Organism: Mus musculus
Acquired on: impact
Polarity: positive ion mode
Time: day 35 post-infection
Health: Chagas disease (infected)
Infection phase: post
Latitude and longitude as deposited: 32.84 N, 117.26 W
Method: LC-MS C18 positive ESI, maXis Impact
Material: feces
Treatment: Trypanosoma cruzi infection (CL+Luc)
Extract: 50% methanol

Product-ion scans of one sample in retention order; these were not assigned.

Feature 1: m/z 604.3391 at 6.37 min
strong (>30%): 214.0502 413.2683
medium (5-30%): 215.0551 414.2706 431.2775
weak (<5%): 146.0617 192.0685 355.2645 356.2694 415.2735

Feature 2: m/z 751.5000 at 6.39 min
strong (>30%): 679.4598 680.4637
medium (5-30%): 131.0743 132.0777 681.4679

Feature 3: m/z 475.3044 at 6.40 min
strong (>30%): 131.0739 149.0992 189.1285 306.2830 439.2796 473.3240
medium (5-30%): 107.0903 121.1047 135.1222 145.1054 159.1196 177.1321 191.1139 201.0991 203.1127 203.1434 213.1687 439.7795 449.2645 450.2600 467.2660 473.3640

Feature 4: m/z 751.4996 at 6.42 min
strong (>30%): 679.4609 680.4642
medium (5-30%): 131.0734 681.4659

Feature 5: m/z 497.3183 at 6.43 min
strong (>30%): 497.3141
medium (5-30%): 131.0737 179.0754 184.0766 201.0981 331.2254 333.2408 461.2915 461.7957 462.2989 495.3021
weak (<5%): 104.1120 107.0878 109.1063 117.0938 126.0270 147.1205 149.1013 165.0932 187.1478 334.2460 494.3464

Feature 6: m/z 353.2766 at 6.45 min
strong (>30%): 179.0370 351.2578
medium (5-30%): 85.0328 96.0954 107.0887 119.0878 121.1054 133.1086 145.0655 147.1221 151.0457 175.1488 197.0504 247.1721

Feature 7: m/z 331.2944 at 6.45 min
strong (>30%): 81.0748 83.0914 93.0748 95.0911 97.1058 107.0910 109.1056 121.1059 123.1219 133.1053 135.1211 147.1214 149.1368 161.1359 163.1524 245.2292 263.2388
medium (5-30%): 97.0699 119.0900 137.1364 175.1530 281.2502

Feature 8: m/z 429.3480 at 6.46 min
strong (>30%): 411.3282 412.3276
medium (5-30%): 107.0905 109.1040 119.0891 123.1218 131.0891 133.1046 145.1053 147.1207 149.1346 159.1193 171.1222 173.1366 175.1522 199.1521 201.1675 213.1684 215.1843 227.1814 241.1966 255.2133

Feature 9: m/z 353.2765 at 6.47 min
strong (>30%): 179.0377
medium (5-30%): 180.0428 197.0492 351.2526
weak (<5%): 91.0596 95.0561 95.0925 121.0335 121.1072 123.0489 131.0895 147.1232 161.1362 231.0945 257.0815

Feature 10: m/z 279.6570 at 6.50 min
strong (>30%): 104.1113 125.0047 184.0773 198.9714
medium (5-30%): 86.1030 105.1158 112.9960 118.9258 131.0055 135.1236 136.9361 139.0359 149.0217 154.9457 162.9526 172.9569 180.9628 190.9669 192.9144 210.9695 216.9808 228.9799

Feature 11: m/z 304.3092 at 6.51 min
strong (>30%): 91.0592 212.2406
medium (5-30%): 149.0161 156.0402 180.1075 213.2433
weak (<5%): 92.0618 95.0908 105.0750 107.0920 109.1068 121.1052 131.0061 135.1229 145.1069 161.1359 165.0443 167.0269 214.2471 274.1282 302.3182

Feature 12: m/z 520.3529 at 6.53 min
strong (>30%): 184.0771
medium (5-30%): 104.1117 125.0043 185.0809
weak (<5%): 86.1017 258.1132 337.2763 502.3309
